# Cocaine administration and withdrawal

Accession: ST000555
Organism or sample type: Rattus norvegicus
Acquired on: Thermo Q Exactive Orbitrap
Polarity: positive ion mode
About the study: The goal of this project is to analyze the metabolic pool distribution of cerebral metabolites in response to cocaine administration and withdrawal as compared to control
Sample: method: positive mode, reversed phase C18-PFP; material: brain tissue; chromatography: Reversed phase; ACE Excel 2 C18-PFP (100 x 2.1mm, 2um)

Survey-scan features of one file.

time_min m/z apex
3.35 877.7 3.1e4
3.35 860.2 2.8e4
3.35 757.7 2.3e4
3.36 313.9 3.9e4
3.36 757.1 3.9e4
3.36 656.3 3.0e4
3.36 818.4 3.8e4
3.36 613.4 2.7e4
3.36 591.3 2.5e4
3.37 95.4 8.6e4
3.37 760.7 7.0e4
3.37 756.6 4.9e4
3.37 206.1 3.8e4
3.37 292.2 3.2e4
3.37 315.7 3.0e4
3.38 176.1 3.4e4
3.38 834.4 2.7e4
3.38 778.1 2.6e4
3.38 128.2 2.3e4
3.38 739.7 2.3e4
3.38 209.0 4.4e4
3.38 244.1 3.4e4
3.38 996.5 2.4e4
3.39 206.9 3.8e4
3.39 882.9 3.6e4
3.40 247.2 7.9e4
3.40 372.2 5.2e4
3.40 355.2 3.5e4
3.41 697.4 5.7e4
3.41 469.0 5.1e4
3.41 870.2 4.3e4
3.41 747.7 3.1e4
3.41 582.2 2.9e4
3.41 696.9 2.9e4
3.41 953.4 2.3e4
3.42 871.0 8.7e4
3.42 208.1 5.4e4
3.42 131.2 3.1e4
3.42 328.1 2.4e4
3.43 732.4 6.1e4
3.43 725.9 4.2e4
3.43 321.1 2.7e4
3.43 99.1 2.6e4
3.43 774.5 2.6e4
3.43 984.8 2.5e4
3.44 166.2 8.9e4
3.44 446.9 7.6e4
3.44 335.3 7.4e4
3.44 726.6 4.2e4
3.44 258.1 3.9e4
3.44 882.3 3.6e4
3.44 746.6 3.1e4
3.44 438.0 2.7e4
3.44 877.0 2.7e4
3.44 437.0 2.6e4
3.44 445.2 2.6e4
3.44 895.5 2.5e4
3.44 745.7 2.4e4
3.44 896.3 2.3e4
3.45 314.8 8.2e4
3.45 605.8 7.0e4
3.45 312.0 4.8e4
3.45 329.5 4.6e4
3.45 415.2 3.7e4
3.45 241.1 3.6e4
3.45 564.2 3.2e4
3.45 772.3 3.2e4
3.45 745.0 3.1e4
3.45 608.8 2.9e4
3.45 692.8 2.8e4
3.45 318.2 2.7e4
3.45 803.1 2.7e4
3.45 705.4 2.6e4
3.45 684.3 2.6e4
3.45 296.0 2.5e4
3.45 428.2 2.5e4
3.45 860.3 2.4e4
3.46 382.1 1.0e5
3.46 445.9 1.0e5
3.46 767.0 9.8e4
3.46 359.5 9.7e4
3.46 136.2 9.6e4
3.46 202.1 8.5e4
3.46 850.2 8.3e4
3.46 657.5 7.6e4
3.46 376.4 7.1e4
3.46 379.8 7.1e4
3.46 884.8 6.2e4
3.46 708.5 6.1e4
3.46 424.2 6.1e4
3.46 315.0 6.0e4
3.46 606.8 5.9e4
3.46 658.6 5.8e4
3.46 883.9 5.5e4
3.46 423.2 5.5e4
3.46 314.2 5.4e4
3.46 298.0 5.2e4
3.46 592.9 4.9e4
3.46 579.0 4.4e4
3.46 580.1 4.3e4
3.46 822.1 4.3e4
3.46 425.2 4.3e4
3.46 759.8 4.2e4
3.46 316.0 4.1e4
3.46 313.0 3.9e4
3.46 773.7 3.6e4
3.46 610.9 3.6e4
3.46 963.4 3.2e4
3.46 270.1 3.1e4
3.46 741.6 3.0e4
3.46 427.3 3.0e4
3.46 865.3 2.9e4
3.46 615.1 2.9e4
3.46 352.2 2.8e4
3.46 777.4 2.5e4
3.46 611.8 2.4e4
3.46 704.2 2.4e4
3.46 787.1 2.4e4
3.46 602.9 9.8e4
3.46 784.9 7.3e4
3.46 593.2 6.1e4
3.46 134.2 5.9e4
3.46 331.0 5.3e4
3.46 685.0 4.2e4
3.46 601.8 4.1e4
3.46 434.7 3.8e4
3.46 744.0 3.5e4
3.46 683.2 3.5e4
3.46 332.0 3.5e4
3.46 766.0 3.4e4
3.46 810.8 3.2e4
3.46 776.8 3.2e4
3.46 735.9 2.9e4
3.46 417.2 2.6e4
3.46 632.4 2.6e4
3.46 730.5 2.5e4
3.46 843.7 2.4e4
3.46 443.8 2.4e4
3.46 299.0 2.3e4
3.46 137.2 2.3e4
3.47 179.3 8.9e4
3.47 255.1 8.3e4
3.47 737.0 4.8e4
3.47 289.1 3.8e4
3.47 883.2 3.7e4
3.47 133.2 3.5e4
3.47 588.5 3.4e4
3.47 319.4 2.6e4
3.47 734.0 2.5e4
3.48 849.8 1.0e5
3.48 250.1 9.4e4
3.48 448.0 6.3e4
3.48 770.3 4.2e4
3.48 215.1 3.8e4
3.48 249.3 3.7e4
3.48 240.1 3.1e4
3.48 297.2 2.9e4
3.48 613.8 2.4e4
3.48 725.7 2.4e4
3.48 95.3 8.5e4
3.48 330.0 4.3e4
3.48 920.7 3.3e4
3.48 394.2 2.7e4
3.49 214.0 8.2e4
3.49 140.3 3.5e4
3.50 117.2 3.9e4
3.50 850.7 2.9e4
3.50 682.3 2.5e4
3.50 350.0 2.4e4
3.50 260.1 4.1e4
3.50 859.7 3.1e4
3.52 390.3 8.4e4
3.52 696.4 6.9e4
3.52 218.0 6.3e4
3.52 340.2 3.9e4
3.52 226.1 2.8e4
3.53 348.8 7.7e4
3.53 824.6 5.8e4
3.53 388.2 2.3e4
3.53 399.4 4.5e4
3.53 416.3 3.6e4
3.53 759.9 2.5e4
3.53 814.4 2.4e4
3.54 209.0 4.3e4
3.54 225.1 2.8e4
3.55 208.1 4.5e4
3.55 764.4 3.2e4
3.55 287.1 2.8e4
3.55 342.5 2.7e4
3.55 343.2 7.4e4
3.55 344.2 4.3e4
3.55 346.2 3.3e4
3.55 468.2 2.9e4
3.56 306.2 7.0e4
3.56 221.0 3.7e4
3.56 347.2 2.4e4
3.57 372.3 3.0e4
3.57 623.6 2.3e4
3.57 852.9 5.2e4
3.57 224.1 3.7e4
3.57 690.8 3.5e4
3.58 304.2 3.3e4
3.58 868.7 2.6e4
3.59 920.7 9.9e4
3.59 740.4 6.2e4
3.59 745.6 5.2e4
3.59 362.2 4.1e4
3.59 381.7 4.0e4
3.59 823.8 3.6e4
3.59 688.4 3.3e4
3.59 382.4 2.9e4
3.59 923.7 2.8e4
3.59 973.4 2.4e4
3.60 813.1 5.2e4
3.60 162.1 5.1e4
3.60 438.3 5.1e4
3.60 861.1 4.2e4
3.60 377.2 3.6e4
3.60 892.4 4.4e4
3.60 268.1 3.6e4
3.60 824.2 3.3e4
3.60 421.3 3.0e4
3.60 86.5 3.0e4
3.60 124.2 2.8e4
3.61 518.3 3.4e4
3.61 905.5 3.3e4
3.61 972.6 2.7e4
3.61 897.7 2.5e4
3.62 273.2 4.2e4
3.62 913.8 3.0e4
3.62 251.1 2.6e4
3.62 847.3 2.5e4
3.63 352.3 7.4e4
3.63 235.1 4.2e4
3.64 121.1 3.5e4
3.64 952.8 2.9e4
3.64 346.2 2.6e4
3.65 141.2 3.1e4
3.65 120.2 2.5e4
3.65 384.1 2.4e4
3.65 392.9 9.6e4
3.65 902.1 5.7e4
3.65 384.4 5.2e4
3.65 403.7 4.6e4
3.65 901.2 4.1e4
3.65 158.2 3.2e4
3.65 941.6 2.9e4
3.65 286.2 2.4e4
3.66 460.4 4.3e4
3.66 233.1 3.3e4
3.66 784.4 2.9e4
3.66 382.2 2.8e4
3.66 176.1 2.8e4
3.67 540.3 4.2e4
3.67 212.4 3.2e4
3.68 312.7 8.9e4
3.68 416.0 8.6e4
3.68 320.9 5.7e4
3.68 403.0 3.7e4
3.68 315.1 3.1e4
3.68 387.1 3.1e4
3.68 291.9 3.0e4
3.68 311.0 2.8e4
3.68 316.0 2.8e4
3.68 364.3 2.7e4
3.68 433.1 2.6e4
3.68 548.8 2.4e4
3.68 326.3 2.4e4
3.69 359.2 7.5e4
3.69 477.0 7.0e4
3.69 430.9 6.4e4
3.69 407.1 5.4e4
3.69 476.1 5.3e4
3.69 400.1 4.9e4
3.69 363.2 4.5e4
3.69 409.1 4.4e4
3.69 408.1 4.1e4
3.69 556.9 3.9e4
3.69 190.1 3.4e4
3.69 557.8 3.2e4
3.69 410.1 3.1e4
3.69 382.0 3.0e4
3.69 315.7 2.8e4
3.69 386.0 2.7e4
3.69 412.0 2.7e4
3.69 320.0 2.6e4
3.69 559.7 2.5e4
3.69 270.1 2.4e4
3.69 479.6 2.3e4
3.69 549.8 2.3e4
3.70 395.2 7.9e4
3.70 415.4 7.7e4
3.70 360.2 5.6e4
3.70 394.2 4.6e4
3.70 432.1 4.5e4
3.70 318.0 4.3e4
3.70 399.0 3.9e4
3.70 290.0 3.8e4
3.70 373.1 3.7e4
3.70 563.0 3.2e4
3.70 189.4 3.1e4
3.70 393.4 2.9e4
3.70 475.2 2.4e4
3.70 489.9 2.4e4
3.70 414.6 6.9e4
3.70 361.2 5.2e4
3.70 482.4 3.9e4
3.70 429.0 3.8e4
3.70 828.5 3.0e4
3.70 411.1 2.6e4
3.70 282.2 2.3e4
3.71 406.2 5.2e4
3.71 345.2 5.2e4
3.71 276.2 4.3e4
3.71 346.2 4.1e4
3.71 379.0 4.0e4
3.71 828.2 3.2e4
3.71 92.5 2.4e4
3.71 378.0 9.6e4
3.71 377.1 7.2e4
3.71 376.1 4.9e4
3.73 250.2 3.2e4
3.74 874.3 5.9e4
3.74 375.1 4.3e4
3.74 852.6 7.9e4
3.74 584.5 6.4e4
3.74 900.6 2.3e4
3.75 194.1 6.3e4
3.75 438.4 5.0e4
3.75 95.1 4.2e4
3.75 504.4 3.9e4
3.75 314.1 3.4e4
3.75 852.0 3.4e4
3.75 295.1 2.7e4
3.76 313.1 5.9e4
3.76 428.2 5.2e4
3.76 437.5 3.0e4
3.76 905.4 2.4e4
3.76 436.8 8.6e4
3.76 949.2 2.5e4
3.77 899.2 9.0e4
3.77 896.9 7.9e4
3.77 883.5 7.4e4
3.77 890.6 4.7e4
3.77 889.4 4.1e4
3.77 940.3 2.7e4
3.77 901.2 2.6e4
3.77 914.0 2.4e4
3.78 897.5 1.0e5
3.78 848.5 6.7e4
3.78 894.4 4.9e4
3.78 887.8 4.2e4
3.78 893.5 3.4e4
3.78 912.6 3.3e4
3.78 847.1 3.1e4
3.78 909.8 2.6e4
3.78 868.4 2.5e4
3.78 585.1 2.4e4
3.78 165.1 7.7e4
3.78 193.2 5.8e4
3.78 606.5 5.3e4
3.78 340.2 5.3e4
3.78 230.1 4.9e4
3.78 272.0 3.8e4
3.78 490.3 3.4e4
3.78 874.6 3.3e4
3.78 893.0 3.2e4
3.78 236.2 3.0e4
3.78 363.0 2.8e4
3.78 879.0 2.7e4
3.79 885.6 3.0e4
3.79 948.2 2.4e4
3.80 460.4 5.1e4
3.80 228.1 5.0e4
3.80 930.0 3.5e4
3.80 869.4 3.0e4
3.80 864.8 2.7e4
3.80 455.4 6.0e4
3.80 871.6 5.3e4
3.80 858.6 5.1e4
3.80 872.6 4.8e4
3.80 229.1 2.7e4
3.81 458.8 7.8e4
3.81 779.8 4.7e4
3.81 351.0 4.4e4
3.81 872.1 4.3e4
3.81 459.5 4.2e4
3.81 469.6 4.1e4
3.81 876.2 3.9e4
3.81 890.0 3.3e4
3.82 450.3 6.7e4
3.82 206.1 6.6e4
3.82 317.2 6.0e4
3.82 857.6 4.0e4
3.82 316.2 3.6e4
3.82 526.4 2.8e4
3.83 333.2 6.7e4
3.83 157.2 4.0e4
3.83 170.2 3.8e4
3.83 189.1 3.6e4
